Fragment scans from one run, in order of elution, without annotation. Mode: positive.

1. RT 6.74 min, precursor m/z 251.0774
- 33-100%: 149.025
- 8-33%: 102.996 130.011 150.028 166.981 167.997 186.008 195.014 196.976 204.018

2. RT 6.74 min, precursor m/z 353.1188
- 33-100%: 186.009 195.015 204.020
- 8-33%: 130.011 149.025 167.999 177.004 223.046
- 0-8%: 121.006 209.031

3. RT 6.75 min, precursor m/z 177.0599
- 33-100%: 121.031 149.027
- 8-33%: 150.030
- 0-8%: 93.035 122.035 151.032

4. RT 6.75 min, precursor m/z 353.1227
- 33-100%: 186.011 195.017 204.022
- 8-33%: 121.007 130.013 149.026 168.000 177.006 223.049
- 0-8%: 209.033

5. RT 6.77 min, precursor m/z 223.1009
- 33-100%: 149.028
- 8-33%: 121.032 150.030
- 0-8%: 93.035 122.034 151.032 177.058

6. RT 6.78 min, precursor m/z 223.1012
- 33-100%: 149.028
- 8-33%: 121.032 150.030
- 0-8%: 122.034 151.032

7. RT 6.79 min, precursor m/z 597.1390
- 33-100%: 281.057 299.066
- 8-33%: 233.018 251.029 269.039 300.070 317.076 393.057
- 0-8%: 282.058 396.998

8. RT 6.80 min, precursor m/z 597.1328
- 33-100%: 281.054 299.064
- 8-33%: 233.015 251.026 269.037 300.065 317.074 375.040 393.052 396.993

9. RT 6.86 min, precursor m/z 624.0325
- 33-100%: 622.029
- 8-33%: 540.004
- 0-8%: 331.954 393.971 413.976 455.986 475.993 477.988 558.016 624.035

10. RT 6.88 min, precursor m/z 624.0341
- 33-100%: 622.029
- 8-33%: 540.004
- 0-8%: 393.970 413.977 415.972 455.986 475.993 477.987 558.014 624.030

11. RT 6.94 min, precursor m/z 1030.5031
- 33-100%: 120.081 147.113 159.091 245.095 344.163 347.228 475.285 542.225 574.353 707.304

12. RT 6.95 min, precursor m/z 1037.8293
- 33-100%: 159.091 245.095 344.164
- 8-33%: 104.053 120.080 129.101 347.227 475.283 542.237 1037.832

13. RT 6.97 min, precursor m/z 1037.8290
- 33-100%: 104.053 129.102 136.077 159.093 245.094 344.162 347.227 1037.830
- 8-33%: 157.132 209.143

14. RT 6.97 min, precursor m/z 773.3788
- 33-100%: 110.071 120.079 129.101 136.076 199.073 216.098 245.095
- 8-33%: 102.056 155.087 258.108

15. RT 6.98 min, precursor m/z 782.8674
- 33-100%: 110.072 120.081 129.103 136.074
- 8-33%: 104.053 155.082 159.092 173.127 201.121 716.432

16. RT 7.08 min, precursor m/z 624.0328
- 33-100%: 622.029
- 8-33%: 540.005
- 0-8%: 393.970 413.976 415.973 455.986 475.993 477.989 558.015 624.033

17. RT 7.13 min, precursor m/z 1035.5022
- 33-100%: 120.079 129.102 136.074 147.111 159.091 245.094 344.164 347.227 490.287 707.304

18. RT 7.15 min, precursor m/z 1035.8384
- 33-100%: 120.081 129.101 159.091 344.161
- 8-33%: 130.051 187.072 244.094 245.092 258.109 752.428

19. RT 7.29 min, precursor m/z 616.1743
- 33-100%: 557.158 616.174
- 8-33%: 555.173 558.164 614.186
- 0-8%: 281.065 498.147 539.999 543.150 559.164

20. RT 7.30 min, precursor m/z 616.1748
- 33-100%: 557.163 616.174
- 8-33%: 558.165
- 0-8%: 120.101 388.005 498.151 540.007 556.170 559.173 614.182

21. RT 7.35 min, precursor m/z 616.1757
- 33-100%: 557.162 616.175
- 8-33%: 558.164 614.178
- 0-8%: 498.149 499.152 555.165 556.163 559.169 560.171

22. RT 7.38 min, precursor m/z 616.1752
- 33-100%: 557.163 616.174
- 8-33%: 558.165
- 0-8%: 498.146 499.147 555.163 556.174 559.167 601.155 614.180

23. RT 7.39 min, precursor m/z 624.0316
- 33-100%: 622.029
- 8-33%: 540.005
- 0-8%: 393.969 415.973 455.986 475.992 477.988 541.006 558.016 624.032

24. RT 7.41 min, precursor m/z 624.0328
- 33-100%: 622.029
- 8-33%: 540.005
- 0-8%: 393.969 413.976 415.971 455.985 475.992 477.989 558.015 624.031

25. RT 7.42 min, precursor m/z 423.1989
- 33-100%: 423.197
- 8-33%: 50.984 105.069 122.065 177.886 212.900 254.112 311.184 312.861 349.240

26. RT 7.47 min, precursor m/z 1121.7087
- 33-100%: 120.080 129.100 136.075 183.148 204.133 244.091 315.128 326.171 794.400 907.483

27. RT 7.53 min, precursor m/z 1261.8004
- 33-100%: 120.082 129.100 136.075 183.147 204.134 314.116 326.168 454.229 525.262 1020.566

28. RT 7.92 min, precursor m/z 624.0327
- 33-100%: 622.029
- 8-33%: 540.005
- 0-8%: 393.970 413.976 415.972 455.986 475.992 477.989 558.015 624.034

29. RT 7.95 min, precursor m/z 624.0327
- 33-100%: 622.029
- 8-33%: 540.005
- 0-8%: 331.953 393.969 415.972 455.986 475.993 477.989 558.015 624.033

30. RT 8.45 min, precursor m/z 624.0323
- 33-100%: 622.029
- 8-33%: 540.005
- 0-8%: 331.956 393.970 415.971 455.987 475.994 477.989 558.016 624.032

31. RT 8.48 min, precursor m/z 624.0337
- 33-100%: 622.029
- 8-33%: 540.005
- 0-8%: 393.970 415.972 455.986 475.992 477.988 541.008 558.015 624.032

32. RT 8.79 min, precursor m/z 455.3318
- 33-100%: 455.332
- 8-33%: 109.102 119.053 190.988 251.895 291.321 300.929 330.881 360.250 362.771

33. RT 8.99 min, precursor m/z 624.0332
- 33-100%: 622.029
- 8-33%: 540.004
- 0-8%: 393.970 413.976 455.987 475.992 477.987 541.007 558.015 624.031

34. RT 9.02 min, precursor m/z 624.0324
- 33-100%: 622.029
- 8-33%: 540.005
- 0-8%: 331.952 393.970 413.976 455.985 475.993 477.988 558.015 624.032

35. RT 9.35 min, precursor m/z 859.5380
- 33-100%: 136.077 859.537
- 8-33%: 102.055 159.093 169.071 186.127 187.112 305.101 329.156 516.801

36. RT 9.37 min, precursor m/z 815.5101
- 33-100%: 815.511
- 8-33%: 98.058 184.072 444.229 504.311 513.313 540.584 611.295 670.818 684.395

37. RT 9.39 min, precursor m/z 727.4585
- 33-100%: 727.458
- 0-8%: 101.067 129.049 133.088 227.115 349.203 439.312 494.241 605.413 649.451

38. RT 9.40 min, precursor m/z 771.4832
- 33-100%: 771.481
- 8-33%: 265.116 731.911
- 0-8%: 171.115 175.116 278.117 410.209 419.228 531.284 543.667

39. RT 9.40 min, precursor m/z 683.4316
- 33-100%: 683.434
- 8-33%: 605.416
- 0-8%: 129.106 148.087 252.148 258.123 335.136 341.304 561.392 622.019

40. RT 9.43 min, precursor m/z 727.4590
- 33-100%: 727.457
- 8-33%: 136.075 167.075 200.107 260.139 283.179 553.874 558.707
- 0-8%: 519.276 649.444

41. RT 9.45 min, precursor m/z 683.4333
- 33-100%: 683.434
- 8-33%: 104.108 129.102 561.384 605.417 605.429
- 0-8%: 127.128 364.917 569.329 606.425

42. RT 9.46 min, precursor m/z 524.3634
- 33-100%: 184.071
- 8-33%: 104.105 341.298 524.363
- 0-8%: 124.998 166.060 185.073 258.106 342.303 506.355

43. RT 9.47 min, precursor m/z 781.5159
- 33-100%: 781.517
- 0-8%: 104.102 120.079 129.102 130.065 134.087 136.074 275.198 302.089 622.030

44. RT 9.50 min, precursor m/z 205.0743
- 33-100%: 121.021 149.016
- 8-33%: 116.946 129.058 135.935 146.064 147.963 150.019 166.996 184.980

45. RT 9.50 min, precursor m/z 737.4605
- 33-100%: 737.461
- 0-8%: 129.103 426.690 471.171 542.975 574.798 592.010 592.227 598.615 735.556

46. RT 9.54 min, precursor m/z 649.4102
- 33-100%: 649.410
- 8-33%: 184.062
- 0-8%: 151.046 187.106 251.052 333.862 375.227 380.296 382.769 587.508

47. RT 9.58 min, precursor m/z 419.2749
- 33-100%: 419.276
- 8-33%: 293.136
- 0-8%: 107.085 149.090 253.118 272.100 277.819 294.141 306.987 333.168

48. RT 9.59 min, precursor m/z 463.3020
- 33-100%: 463.302
- 8-33%: 169.027 294.314
- 0-8%: 142.058 156.075 232.073 256.825 312.325 337.160 435.205

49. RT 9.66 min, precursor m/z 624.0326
- 33-100%: 622.029
- 8-33%: 540.005
- 0-8%: 331.953 393.969 415.971 455.985 475.991 477.988 558.014 624.032

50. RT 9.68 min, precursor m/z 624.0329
- 33-100%: 622.029
- 8-33%: 540.005
- 0-8%: 331.952 393.971 415.971 455.986 475.991 477.988 558.015 624.031

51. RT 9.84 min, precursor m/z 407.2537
- 33-100%: 113.000 169.025
- 8-33%: 94.987 109.102 184.067 203.910 303.788 339.879 343.815 348.223

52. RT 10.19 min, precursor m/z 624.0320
- 33-100%: 622.029
- 8-33%: 540.005
- 0-8%: 393.970 413.976 415.972 455.986 475.993 477.988 558.016 624.033

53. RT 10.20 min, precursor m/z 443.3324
- 33-100%: 443.332
- 8-33%: 95.087 113.004 148.969 164.984 169.024 198.029 313.270 408.749 441.210

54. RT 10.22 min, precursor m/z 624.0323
- 33-100%: 622.029
- 8-33%: 540.006
- 0-8%: 331.953 393.970 415.972 455.986 475.992 477.988 558.014 624.032

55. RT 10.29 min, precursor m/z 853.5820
- 33-100%: 853.586
- 8-33%: 155.083 184.070 184.971 187.069 226.131 278.960 836.761
- 0-8%: 129.102 444.162

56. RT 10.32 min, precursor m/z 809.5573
- 33-100%: 809.560
- 8-33%: 184.071
- 0-8%: 110.068 173.097 184.109 208.009 223.151 517.298 573.834 627.537

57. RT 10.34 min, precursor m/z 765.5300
- 33-100%: 765.531
- 8-33%: 133.086 184.072
- 0-8%: 240.134 303.116 367.199 427.201 428.205 455.253 467.213

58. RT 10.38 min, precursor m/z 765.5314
- 33-100%: 765.532
- 8-33%: 184.075 267.164 495.380
- 0-8%: 260.970 303.181 427.210 471.243 471.970 763.895

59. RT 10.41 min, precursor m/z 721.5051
- 33-100%: 721.505
- 0-8%: 186.938 278.074 278.976 320.126 385.174 462.953 486.302 527.274 529.211

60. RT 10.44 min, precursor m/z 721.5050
- 33-100%: 184.074 721.506
- 8-33%: 96.987 103.065 302.991 324.032 383.099 392.887 445.214 448.281

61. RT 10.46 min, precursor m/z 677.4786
- 33-100%: 677.479
- 0-8%: 131.048 185.127 251.157 344.700 431.432 493.389 494.489 501.920 539.656

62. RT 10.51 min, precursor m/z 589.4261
- 33-100%: 589.427
- 0-8%: 244.952 249.048 264.255 285.011 299.270 324.988 325.892 431.787 452.961

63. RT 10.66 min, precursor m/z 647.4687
- 33-100%: 647.471
- 8-33%: 184.072 234.079 237.064 274.269 308.143 309.144 319.216 326.152 644.006

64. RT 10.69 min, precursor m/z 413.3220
- 33-100%: 413.322
- 8-33%: 112.999
- 0-8%: 164.036 169.024 170.995 268.050 293.173 300.102 404.176 407.773

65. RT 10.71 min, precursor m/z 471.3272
- 33-100%: 471.329
- 8-33%: 161.033 186.004 209.163 238.071 252.086 335.019 336.172 341.301 413.319

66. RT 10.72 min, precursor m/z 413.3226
- 33-100%: 413.322
- 8-33%: 112.999
- 0-8%: 128.896 131.103 170.004 170.997 199.029 234.894 269.073 371.183

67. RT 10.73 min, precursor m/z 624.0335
- 33-100%: 622.029
- 8-33%: 540.006
- 0-8%: 393.969 413.976 455.987 475.993 477.988 541.006 558.016 624.033

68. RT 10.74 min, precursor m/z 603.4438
- 33-100%: 603.442
- 8-33%: 351.252
- 0-8%: 97.997 123.121 264.724 292.877 297.838 307.911 493.076 512.449

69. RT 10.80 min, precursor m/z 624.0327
- 33-100%: 622.029
- 8-33%: 540.005
- 0-8%: 393.969 415.973 455.987 475.993 477.988 541.007 558.015 624.031

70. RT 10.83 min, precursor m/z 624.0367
- 33-100%: 622.033
- 8-33%: 540.009
- 0-8%: 393.972 413.978 415.975 455.989 475.996 477.990 558.019 624.036

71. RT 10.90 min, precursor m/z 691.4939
- 33-100%: 691.492
- 8-33%: 149.020 244.135 322.164 367.192 443.961 456.233 465.703 579.089 592.714

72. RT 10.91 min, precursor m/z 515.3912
- 33-100%: 515.390
- 0-8%: 123.112 143.084 169.090 199.082 204.942 285.969 337.151 391.360 457.937

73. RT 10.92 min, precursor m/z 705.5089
- 33-100%: 705.512
- 0-8%: 173.124 205.095 358.194 376.319 422.262 464.182 488.729 551.486 683.449

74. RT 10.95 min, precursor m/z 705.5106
- 33-100%: 705.510
- 8-33%: 376.319
- 0-8%: 184.071 248.885 334.156 358.167 359.169 360.166 363.160 377.332

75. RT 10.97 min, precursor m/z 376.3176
- 33-100%: 335.166 376.316
- 8-33%: 167.000 170.999 179.026 185.010 190.996 227.043 334.167 336.174

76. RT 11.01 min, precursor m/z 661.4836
- 33-100%: 661.484
- 0-8%: 210.032 252.081 267.084 334.162 336.177 337.165 415.184 603.799 622.021

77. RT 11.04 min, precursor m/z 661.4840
- 33-100%: 661.483
- 0-8%: 142.094 201.053 205.848 255.127 263.158 334.159 337.169 355.685 518.112

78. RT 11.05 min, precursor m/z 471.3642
- 33-100%: 471.364
- 8-33%: 341.304
- 0-8%: 113.001 148.937 169.026 336.167 342.312 435.291 443.241 446.260

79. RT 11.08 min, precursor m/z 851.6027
- 33-100%: 851.604
- 8-33%: 122.067 184.077 201.121 264.288 321.019 427.053 453.664 478.730 535.384

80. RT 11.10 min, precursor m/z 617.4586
- 33-100%: 617.458
- 8-33%: 540.005 558.013
- 0-8%: 274.933 309.949 331.952 353.953 393.971 475.987 477.987

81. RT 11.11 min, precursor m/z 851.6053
- 33-100%: 851.610
- 8-33%: 277.213 445.257 475.280 491.219 527.233 600.999 612.053 656.119 840.906

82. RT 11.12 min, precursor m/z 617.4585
- 33-100%: 617.458
- 8-33%: 540.003
- 0-8%: 269.939 331.954 393.970 413.976 455.989 457.974 477.989 558.017

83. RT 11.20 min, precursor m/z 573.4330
- 33-100%: 573.432
- 0-8%: 136.061 137.034 180.938 234.064 311.998 342.902 498.737 529.852 571.465

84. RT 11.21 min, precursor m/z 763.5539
- 33-100%: 184.073 763.550
- 0-8%: 185.077 186.884 240.956 282.985 310.158 379.675 436.883 486.201

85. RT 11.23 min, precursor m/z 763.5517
- 33-100%: 763.552
- 8-33%: 184.072 185.075
- 0-8%: 129.101 239.945 338.188 339.293 440.160 458.168 577.519

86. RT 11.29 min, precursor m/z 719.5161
- 33-100%: 719.517
- 0-8%: 184.073 185.082 212.936 225.042 352.256 360.179 461.099 503.199 542.300

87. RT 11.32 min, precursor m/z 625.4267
- 33-100%: 622.021 623.024
- 8-33%: 540.000
- 0-8%: 393.966 455.981 475.987 477.983 541.000 542.001 558.010

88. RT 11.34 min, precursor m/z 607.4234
- 33-100%: 170.003 188.012 310.159 311.167 329.176 351.227
- 8-33%: 127.993 141.972 202.029 347.192

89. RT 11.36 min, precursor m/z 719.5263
- 33-100%: 719.525
- 0-8%: 143.008 169.999 184.071 184.890 262.115 264.805 337.925 689.120 716.357

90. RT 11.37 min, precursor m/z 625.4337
- 33-100%: 622.028 623.031
- 8-33%: 477.988 540.005
- 0-8%: 331.951 393.969 455.986 475.994 541.010 558.015

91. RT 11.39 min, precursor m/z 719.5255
- 33-100%: 719.525
- 0-8%: 137.061 184.076 266.156 269.889 323.700 328.178 490.519 695.092 705.302

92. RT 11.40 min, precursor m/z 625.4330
- 33-100%: 622.029 623.030
- 8-33%: 540.004
- 0-8%: 393.968 415.974 455.987 475.991 477.991 541.006 558.015

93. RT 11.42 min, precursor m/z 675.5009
- 33-100%: 675.499
- 0-8%: 147.116 175.145 221.134 243.046 382.232 389.138 475.067 561.422 620.823

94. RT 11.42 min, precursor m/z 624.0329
- 33-100%: 622.029
- 8-33%: 540.005
- 0-8%: 331.953 393.970 413.975 455.986 475.992 477.988 558.015 624.030

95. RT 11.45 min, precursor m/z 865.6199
- 33-100%: 865.618
- 0-8%: 131.071 222.128 241.085 315.202 509.219 511.221 519.906 622.032 711.385

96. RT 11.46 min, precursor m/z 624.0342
- 33-100%: 622.029
- 8-33%: 540.005
- 0-8%: 393.971 413.976 415.970 455.985 475.993 477.988 558.015 624.033

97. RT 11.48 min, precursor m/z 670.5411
- 33-100%: 257.245 622.022
- 8-33%: 169.192 213.219 240.084 268.111 338.192 341.301 623.037 624.031

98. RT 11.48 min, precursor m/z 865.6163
- 33-100%: 865.614
- 8-33%: 381.292
- 0-8%: 136.077 200.149 371.154 450.200 507.226 516.324 763.365 806.064

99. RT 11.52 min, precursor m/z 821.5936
- 33-100%: 821.596
- 0-8%: 110.072 137.134 159.092 184.071 215.136 366.134 565.863 604.191 633.583

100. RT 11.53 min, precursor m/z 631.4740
- 33-100%: 631.471
- 0-8%: 121.022 135.996 157.135 200.015 277.144 298.119 298.974 336.173 351.883

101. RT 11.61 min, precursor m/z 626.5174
- 33-100%: 623.031 624.034
- 8-33%: 213.222 301.274 333.946 478.997 542.004
- 0-8%: 414.973 540.007 541.007

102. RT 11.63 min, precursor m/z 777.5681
- 33-100%: 777.569
- 0-8%: 114.138 129.099 184.076 185.075 262.958 448.463 497.265 763.906 775.626

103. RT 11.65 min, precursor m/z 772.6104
- 33-100%: 184.072 213.223
- 8-33%: 117.087 133.086 177.111 221.137 257.250 279.177 301.275 447.370

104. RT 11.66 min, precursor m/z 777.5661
- 33-100%: 777.567
- 0-8%: 113.132 133.100 138.057 145.105 177.934 183.145 184.075 449.718 668.025

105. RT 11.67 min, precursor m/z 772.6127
- 33-100%: 184.074 213.222 301.274
- 8-33%: 117.093 169.194 175.133 177.112 185.074 257.248 279.182

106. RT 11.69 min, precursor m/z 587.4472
- 33-100%: 299.140 587.447
- 8-33%: 300.145 558.013
- 0-8%: 271.118 301.146 455.987 514.246 565.153 578.763

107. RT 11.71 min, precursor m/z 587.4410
- 33-100%: 299.136 587.441
- 8-33%: 300.139
- 0-8%: 176.036 233.171 271.144 301.137 455.983 475.994 558.013

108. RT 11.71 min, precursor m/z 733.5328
- 33-100%: 733.533
- 8-33%: 184.070
- 0-8%: 93.906 157.081 306.949 327.243 386.253 406.377 501.470 710.980

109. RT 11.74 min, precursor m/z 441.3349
- 33-100%: 441.336
- 8-33%: 112.994
- 0-8%: 114.999 143.010 167.012 175.141 189.155 258.097 390.099 397.753

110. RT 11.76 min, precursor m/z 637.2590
- 33-100%: 336.998 393.057 525.141 581.200 582.202
- 8-33%: 147.106 239.030 394.062 583.206 637.257

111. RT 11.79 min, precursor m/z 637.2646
- 33-100%: 337.002 393.061 525.146 581.206 637.263
- 8-33%: 147.107 239.031 469.086 526.147 582.208

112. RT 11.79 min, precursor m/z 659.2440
- 33-100%: 659.245
- 0-8%: 168.052 174.969 327.189 395.108 536.178 583.209 584.226 616.132 640.275

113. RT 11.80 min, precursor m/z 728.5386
- 33-100%: 113.125 177.101 213.207 257.232 258.226
- 8-33%: 107.062 169.187 219.147 403.161 510.583

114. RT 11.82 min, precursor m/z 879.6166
- 33-100%: 879.614
- 0-8%: 113.129 132.074 158.070 201.117 252.117 257.234 320.103 458.187 611.494

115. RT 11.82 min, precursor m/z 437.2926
- 33-100%: 112.997 169.021
- 8-33%: 113.972 127.989 138.992 141.951 158.989 185.048 188.003
- 0-8%: 136.996

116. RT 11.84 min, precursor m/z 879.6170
- 33-100%: 879.619
- 0-8%: 136.072 266.274 399.204 424.801 443.245 444.262 455.197 643.751 787.139

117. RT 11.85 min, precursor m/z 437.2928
- 33-100%: 112.997 169.022
- 8-33%: 113.974 127.985 139.015 141.952 170.026 173.989 310.154 331.174

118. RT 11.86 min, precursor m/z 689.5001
- 33-100%: 689.501
- 0-8%: 133.063 258.140 389.833 427.288 428.217 550.751 563.409 578.269 636.028

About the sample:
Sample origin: Homo sapiens
Instrument: maXis
Material: gastrointestinal mucosal biopsy or stool
Method: aqueous extract, maXis
Project: Human dataset
